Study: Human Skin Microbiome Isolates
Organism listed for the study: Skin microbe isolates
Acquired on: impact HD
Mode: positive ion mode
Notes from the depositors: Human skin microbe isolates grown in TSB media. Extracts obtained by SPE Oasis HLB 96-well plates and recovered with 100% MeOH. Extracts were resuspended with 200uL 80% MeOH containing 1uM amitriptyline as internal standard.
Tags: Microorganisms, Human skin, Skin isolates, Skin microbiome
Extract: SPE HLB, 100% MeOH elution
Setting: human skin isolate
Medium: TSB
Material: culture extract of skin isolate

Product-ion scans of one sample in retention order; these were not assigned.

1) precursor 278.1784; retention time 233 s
91.028 44
105.045 44
117.046 66
155.065 42
178.060 28
179.067 38
191.069 100
192.073 31
203.069 28
204.076 33
205.084 51
218.093 69
233.117 57
278.180 29

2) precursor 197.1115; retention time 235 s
70.036 47
72.052 14
98.034 47
98.951 18
124.089 56
124.996 10
137.052 11
141.118 19
153.045 21
154.054 100
155.055 12
169.116 30
195.095 11
197.112 37

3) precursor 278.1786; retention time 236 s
91.028 43
105.044 50
117.046 51
129.048 24
155.066 40
178.058 22
179.067 22
191.068 100
192.073 15
203.069 24
204.077 35
205.085 40
218.093 71
233.117 51

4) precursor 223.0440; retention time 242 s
130.980 6
132.991 5
148.992 7
151.003 10
169.015 11
189.005 6
190.983 58
191.983 10
196.958 6
207.017 51
208.012 7
208.996 100
209.996 11
210.992 9

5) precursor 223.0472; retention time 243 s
130.978 5
132.991 7
151.004 7
162.951 5
169.015 7
190.983 69
191.987 8
192.980 6
207.016 56
208.015 9
208.996 100
209.995 8
210.993 8
214.971 6

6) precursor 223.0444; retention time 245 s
98.948 13
112.966 13
130.977 35
148.991 33
169.014 21
190.983 52
191.985 25
192.980 13
195.088 14
196.958 21
207.017 54
208.997 100
210.997 15

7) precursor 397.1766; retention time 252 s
84.052 4
95.058 3
130.980 19
148.992 8
167.003 8
197.115 4
395.215 6
397.176 100

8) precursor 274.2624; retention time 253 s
70.036 3
88.049 12
102.067 6
106.061 10
117.046 2
130.980 2
148.990 2
155.061 3
179.089 2
205.087 3
230.233 7
256.251 20
257.254 3
274.262 100

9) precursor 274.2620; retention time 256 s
70.036 8
88.049 20
105.045 11
106.060 8
117.047 6
130.981 5
155.064 7
191.070 6
192.074 5
205.082 5
230.233 5
256.249 16
257.252 5
274.262 100

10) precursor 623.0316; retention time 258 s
289.933 8
331.945 15
351.951 9
393.964 24
413.971 15
415.967 15
455.983 21
457.979 7
475.990 23
477.985 39
540.004 100
541.005 10
558.014 34
623.031 85

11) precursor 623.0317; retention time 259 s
289.932 8
331.945 14
351.952 9
393.964 26
413.971 16
415.967 15
455.983 22
457.980 6
475.990 24
477.986 38
540.004 100
541.006 9
558.015 33
623.031 85

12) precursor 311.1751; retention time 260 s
98.951 3
109.005 4
111.020 13
125.037 4
135.023 3
148.991 3
153.034 18
155.059 3
163.094 4
181.106 8
191.088 15
209.101 100
210.105 14
237.097 14

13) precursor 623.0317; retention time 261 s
289.932 7
331.945 13
351.952 10
393.965 24
413.970 15
415.967 13
455.983 21
457.978 6
475.989 23
477.985 41
540.004 100
541.007 9
558.015 32
623.031 85

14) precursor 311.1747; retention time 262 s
95.064 5
109.002 7
110.046 7
111.019 5
130.979 6
148.991 14
153.034 16
181.103 8
191.088 15
209.102 100
210.103 15
223.034 5
237.098 14
289.109 4

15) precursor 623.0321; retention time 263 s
289.932 7
331.944 12
351.952 8
393.964 22
413.971 14
415.966 14
455.983 19
457.979 6
475.990 22
477.985 37
540.004 100
541.006 9
558.015 33
623.032 88

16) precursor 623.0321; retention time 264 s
289.933 8
331.945 13
351.952 9
393.965 25
413.971 15
415.967 13
455.982 21
457.980 7
475.990 25
477.986 41
540.004 100
541.007 10
558.015 34
623.032 85

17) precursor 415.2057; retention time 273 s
91.028 5
107.061 9
117.046 2
119.062 100
120.065 11
133.042 2
135.058 17

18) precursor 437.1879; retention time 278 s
70.037 8
110.044 7
130.977 13
148.990 9
211.131 7
303.112 5
437.187 100

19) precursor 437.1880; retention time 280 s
121.010 6
129.077 6
130.982 10
155.062 6
167.002 7
209.040 5
303.110 13
437.187 100

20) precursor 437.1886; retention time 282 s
84.056 4
130.978 12
167.003 4
259.085 4
303.110 11
378.254 4
437.187 100

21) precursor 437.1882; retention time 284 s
129.080 7
130.979 6
148.991 5
303.109 15
435.264 4
437.187 100

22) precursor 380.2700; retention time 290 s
110.049 6
130.979 7
167.001 7
320.247 66
321.252 13
380.269 100

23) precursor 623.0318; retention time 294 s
289.933 9
331.945 14
351.952 10
393.964 26
413.970 17
415.967 15
455.983 22
457.980 7
475.990 22
477.985 37
540.004 100
541.007 9
558.015 35
623.031 83

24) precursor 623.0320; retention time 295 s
289.932 7
331.945 11
351.952 9
393.964 22
413.971 15
415.966 14
455.983 20
457.979 7
475.989 25
477.986 37
540.004 100
541.006 8
558.015 33
623.031 83

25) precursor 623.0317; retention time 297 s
289.932 9
331.944 13
351.952 9
393.965 26
413.972 17
415.966 14
455.983 21
457.980 6
475.990 25
477.985 37
540.004 100
541.006 9
558.016 33
623.032 83

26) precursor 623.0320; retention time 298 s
289.932 7
331.945 14
351.953 9
393.963 24
413.971 15
415.966 14
455.983 21
457.979 7
475.990 23
477.985 38
540.004 100
541.006 9
558.016 31
623.031 81

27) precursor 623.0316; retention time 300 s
289.933 8
331.945 12
351.952 9
393.964 25
413.971 15
415.967 15
455.983 19
457.978 8
475.990 23
477.985 38
540.004 100
541.006 9
558.015 34
623.031 86

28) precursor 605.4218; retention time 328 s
605.423 100

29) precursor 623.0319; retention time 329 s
289.933 8
331.944 15
351.952 9
393.964 25
413.971 16
415.967 14
455.984 23
457.980 6
475.990 26
477.985 38
540.004 100
541.005 9
558.015 34
623.032 84

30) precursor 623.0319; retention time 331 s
289.932 7
331.944 15
351.952 10
393.964 26
413.971 17
415.966 14
455.983 23
457.978 7
475.990 25
477.986 40
540.004 100
541.007 9
558.015 32
623.032 79

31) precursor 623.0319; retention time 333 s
289.932 9
331.945 14
351.951 10
393.964 26
413.971 18
415.966 14
455.983 19
457.979 7
475.990 25
477.986 38
540.004 100
541.006 10
558.014 32
623.032 80

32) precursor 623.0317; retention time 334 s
289.931 8
331.944 15
351.952 11
393.964 28
413.972 17
415.966 17
455.983 23
457.980 6
475.990 24
477.986 37
540.004 100
541.007 10
558.015 32
623.032 86

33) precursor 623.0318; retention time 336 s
289.932 7
331.945 14
351.952 10
393.964 24
413.971 17
415.966 15
455.983 22
457.979 7
475.990 25
477.985 39
540.004 100
541.007 9
558.015 34
623.032 86

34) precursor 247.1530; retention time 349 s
83.032 8
98.035 10
103.027 8
107.037 5
120.058 23
121.059 6
124.064 100
125.066 6
148.065 29
154.055 21
165.096 7

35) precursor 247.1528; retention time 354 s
83.032 7
98.032 5
107.037 7
120.058 27
124.064 100
148.064 21
153.045 6
154.053 23
165.096 14

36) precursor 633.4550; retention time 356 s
353.258 4
633.454 100

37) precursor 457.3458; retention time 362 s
139.056 4
457.346 100

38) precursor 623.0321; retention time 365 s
289.933 8
331.945 15
351.952 10
393.964 26
413.972 15
415.967 15
455.984 24
457.979 7
475.991 25
477.986 41
540.004 100
541.006 10
558.015 36
623.032 84

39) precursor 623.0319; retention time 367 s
289.933 8
331.945 13
351.954 11
393.964 27
413.971 15
415.966 14
455.983 23
457.979 8
475.991 24
477.986 38
540.004 100
541.008 10
558.015 34
623.032 85

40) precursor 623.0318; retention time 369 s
289.932 7
331.946 14
351.952 10
393.964 25
413.971 15
415.967 14
455.983 21
457.978 7
475.990 24
477.986 39
540.004 100
541.007 9
558.015 31
623.031 83

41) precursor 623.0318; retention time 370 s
289.932 8
331.945 13
351.952 11
393.964 26
413.971 16
415.966 16
455.983 21
457.978 7
475.989 22
477.986 39
540.004 100
541.006 9
558.015 34
623.032 90

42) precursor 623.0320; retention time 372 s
289.932 8
331.945 15
351.952 10
393.964 24
413.972 14
415.966 14
455.983 20
457.980 6
475.990 23
477.985 40
540.004 100
541.006 10
558.015 33
623.032 85

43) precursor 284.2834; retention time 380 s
83.059 4
88.048 11
95.058 4
102.066 7
116.083 6
135.094 4
158.135 5
186.166 4
284.284 100

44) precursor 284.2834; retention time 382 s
71.020 4
74.031 3
83.057 5
86.037 4
88.049 7
95.058 4
102.065 11
111.059 5
116.083 3
130.100 4
186.167 4
284.282 100

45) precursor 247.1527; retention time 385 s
70.036 3
83.034 4
107.036 11
120.057 11
124.064 100
125.067 5
148.065 39
154.054 8
165.097 10

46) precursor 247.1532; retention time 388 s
83.033 4
98.035 3
103.031 2
107.035 10
120.058 9
124.064 100
125.067 5
148.067 27
154.055 6
165.094 8
189.097 4

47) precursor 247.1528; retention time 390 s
66.006 2
70.039 2
107.038 6
120.059 10
124.064 100
125.068 7
148.066 23
154.057 4
165.092 7
172.096 2

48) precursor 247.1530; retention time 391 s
83.035 4
103.030 3
107.036 9
120.057 11
124.064 100
125.067 7
148.066 35
149.068 5
153.048 3
154.053 4
165.095 4

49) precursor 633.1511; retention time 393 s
181.068 2
184.872 4
225.044 3
227.026 2
299.048 2
631.343 2
631.495 4
633.150 100

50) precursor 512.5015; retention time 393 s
176.994 6
184.871 15
228.216 11
256.251 100
257.253 9
283.251 67
284.252 14
295.179 6
512.502 63

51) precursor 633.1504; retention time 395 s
111.093 2
137.112 2
223.045 4
225.036 3
283.037 2
301.049 2
355.059 2
356.058 3
357.059 8
361.017 3
373.088 2
631.454 2
631.492 3
633.149 100

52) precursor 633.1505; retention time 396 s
181.068 4
223.050 5
249.100 5
329.235 13
357.059 9
630.482 5
631.453 5
631.495 6
633.150 100

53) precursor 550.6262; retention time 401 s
195.046 3
209.061 3
298.335 5
307.143 3
547.390 3
547.478 2
550.627 100

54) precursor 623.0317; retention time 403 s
289.932 8
331.945 14
351.951 9
393.964 26
413.970 16
415.967 14
455.983 19
457.978 7
475.990 25
477.985 40
540.004 100
541.006 10
558.015 33
623.032 85

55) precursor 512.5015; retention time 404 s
88.049 16
105.045 9
184.871 11
228.218 12
256.251 100
257.251 14
267.107 6
274.260 7
283.252 100
284.256 15
311.281 6
510.340 17
510.840 12
512.500 50

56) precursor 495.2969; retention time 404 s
109.079 3
123.018 3
184.873 3
223.080 5
251.114 3
307.095 3
325.150 3
441.208 4
493.234 4
493.321 3
495.295 100

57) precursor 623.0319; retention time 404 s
289.932 8
331.945 13
351.951 11
393.964 24
413.971 16
415.967 13
455.983 21
457.979 8
475.991 22
477.986 40
540.005 100
541.008 10
558.016 31
623.032 88

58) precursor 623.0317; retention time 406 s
289.931 7
331.944 14
351.952 11
393.965 24
413.971 17
415.966 15
455.983 23
457.979 7
475.989 24
477.986 40
540.004 100
541.008 10
558.014 33
623.031 84

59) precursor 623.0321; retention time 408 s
289.932 7
331.945 13
351.952 8
393.964 25
413.971 13
415.968 14
455.983 22
457.978 7
475.991 21
477.986 40
540.005 100
541.008 9
558.015 34
623.032 92

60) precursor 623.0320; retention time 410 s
289.932 8
331.946 14
351.953 9
393.964 24
413.972 15
415.966 14
455.983 20
457.979 7
475.990 24
477.986 40
540.004 100
541.006 11
558.016 35
623.032 91

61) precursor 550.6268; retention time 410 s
184.874 4
211.128 2
283.012 2
298.334 2
548.418 2
550.626 100

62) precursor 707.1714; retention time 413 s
123.017 4
133.065 3
223.048 5
311.286 3
435.226 2
495.259 10
551.327 5
552.326 4
607.394 3
663.454 5
704.521 3
705.371 5
705.476 3
707.171 100

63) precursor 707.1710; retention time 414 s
287.000 2
299.052 3
355.070 2
356.064 2
357.061 3
358.060 2
361.020 3
495.265 3
552.327 2
607.388 3
663.452 3
704.575 2
705.531 2
707.170 100

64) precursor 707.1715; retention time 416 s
355.064 2
356.064 3
357.061 3
360.021 2
361.018 2
495.265 3
551.325 6
607.391 3
608.387 3
663.441 2
664.462 2
705.383 2
705.536 2
707.170 100

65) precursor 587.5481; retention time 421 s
184.872 5
284.798 3
437.203 2
441.293 3
519.258 12
520.270 5
558.018 4
584.306 3
585.373 3
585.407 3
585.450 4
585.497 3
586.045 4
587.547 100

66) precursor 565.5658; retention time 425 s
281.286 16
282.268 100
283.269 15
284.280 10
299.295 12
309.317 16
310.299 91
311.303 34
312.310 12
327.326 10
328.331 8
562.395 5
563.426 6
565.569 7

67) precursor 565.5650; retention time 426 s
181.066 5
184.870 10
281.284 15
282.268 100
283.270 24
284.282 11
299.295 13
309.315 17
310.301 97
311.304 21
312.314 5
327.327 24
328.332 6
563.372 6

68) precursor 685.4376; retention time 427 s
685.437 100

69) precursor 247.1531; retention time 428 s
83.033 3
107.035 10
120.058 5
124.064 100
125.068 4
148.067 36
154.053 8
165.094 10

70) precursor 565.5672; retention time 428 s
184.872 5
281.284 16
282.268 93
283.272 24
284.280 13
299.294 15
300.299 6
309.316 10
310.301 100
311.302 17
312.317 6
327.327 20
563.384 6
565.566 4

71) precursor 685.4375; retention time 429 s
311.286 1
685.437 100

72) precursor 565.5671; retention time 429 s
184.869 5
281.284 19
282.267 100
283.271 20
284.283 7
299.295 14
300.298 5
309.313 13
310.300 90
311.305 32
312.310 7
327.327 19
328.332 7
563.361 6

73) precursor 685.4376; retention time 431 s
685.437 100

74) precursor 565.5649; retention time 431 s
281.283 17
282.268 100
283.271 22
284.281 5
299.295 16
300.295 4
309.315 18
310.301 94
311.303 24
312.308 3
327.327 12
328.331 4
335.175 3
565.564 5

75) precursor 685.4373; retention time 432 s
685.437 100

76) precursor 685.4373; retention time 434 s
685.437 100

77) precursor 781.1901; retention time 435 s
116.120 15
122.072 3
195.085 2
247.153 2
299.049 3
355.062 3
356.061 3
357.059 5
551.330 2
607.386 2
777.591 2
779.517 2
779.562 2
781.189 100

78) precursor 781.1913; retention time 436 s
116.120 13
124.068 2
223.047 2
300.056 2
355.060 3
357.062 5
359.023 2
371.094 2
495.264 2
551.330 3
777.563 2
778.584 2
779.514 2
781.191 100

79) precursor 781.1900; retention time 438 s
105.046 4
116.119 24
117.121 4
118.100 5
122.072 5
196.974 5
355.061 4
356.063 4
357.059 4
437.185 3
495.261 5
663.451 3
777.586 3
781.191 100

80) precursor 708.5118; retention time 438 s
439.198 28
495.263 97
496.265 27
497.274 13
551.328 100
552.329 34
607.390 83
608.393 40
609.408 8
663.456 56
664.460 27
705.360 10
705.487 11
706.383 8

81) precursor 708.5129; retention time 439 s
439.202 12
495.262 80
496.268 27
497.267 7
551.327 100
552.334 27
553.330 7
607.388 69
608.390 31
663.452 50
664.461 28
665.458 7
706.372 8
706.515 6

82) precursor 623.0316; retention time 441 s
289.931 9
331.944 13
351.954 9
393.964 25
413.972 17
415.967 15
455.983 27
457.979 7
475.990 25
477.984 36
540.004 100
541.004 12
558.016 34
623.031 89

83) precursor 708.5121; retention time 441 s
200.933 10
439.200 15
440.194 6
440.218 8
495.264 88
496.267 22
551.328 100
552.330 44
607.393 72
608.396 37
663.454 46
664.454 24
665.467 6
705.369 7

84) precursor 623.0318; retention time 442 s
289.931 8
331.944 14
351.952 10
353.948 7
393.964 26
413.971 15
415.967 13
455.984 19
475.990 23
477.986 38
540.004 100
541.007 11
558.015 32
623.031 82

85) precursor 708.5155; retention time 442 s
200.934 8
226.935 8
439.200 21
495.264 96
496.264 22
551.327 100
552.331 41
553.331 8
607.392 67
608.393 34
609.407 9
663.454 43
664.457 21
705.370 8

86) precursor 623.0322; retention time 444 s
289.932 9
331.945 15
351.953 10
393.964 28
413.971 17
415.969 16
455.984 21
457.978 8
475.990 29
477.985 37
540.004 100
541.010 9
558.016 35
623.031 77

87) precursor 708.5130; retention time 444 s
104.966 8
226.940 8
439.202 11
440.205 6
495.260 100
496.268 27
497.268 6
551.329 76
552.328 20
553.333 7
607.391 65
608.396 37
663.454 40
664.460 18

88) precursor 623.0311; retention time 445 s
289.932 6
331.944 13
351.952 11
393.964 24
413.970 12
415.966 17
455.984 24
457.977 8
475.989 25
477.985 36
540.004 100
541.007 8
558.015 37
623.030 90

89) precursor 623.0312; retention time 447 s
289.933 8
331.944 11
351.950 10
393.966 32
413.972 16
415.968 16
455.984 23
457.979 8
475.990 26
477.985 44
540.004 100
541.008 10
558.016 36
623.031 95

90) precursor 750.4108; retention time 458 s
88.085 5
104.966 2
158.941 4
238.960 2
240.954 2
685.431 8
686.435 3
693.346 3
709.381 100
710.384 52
711.382 51
712.381 20
713.392 6
747.397 3

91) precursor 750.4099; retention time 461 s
88.086 9
226.933 3
240.952 2
654.430 2
685.429 6
695.351 2
709.382 100
710.385 54
711.379 43
712.382 21
713.384 4
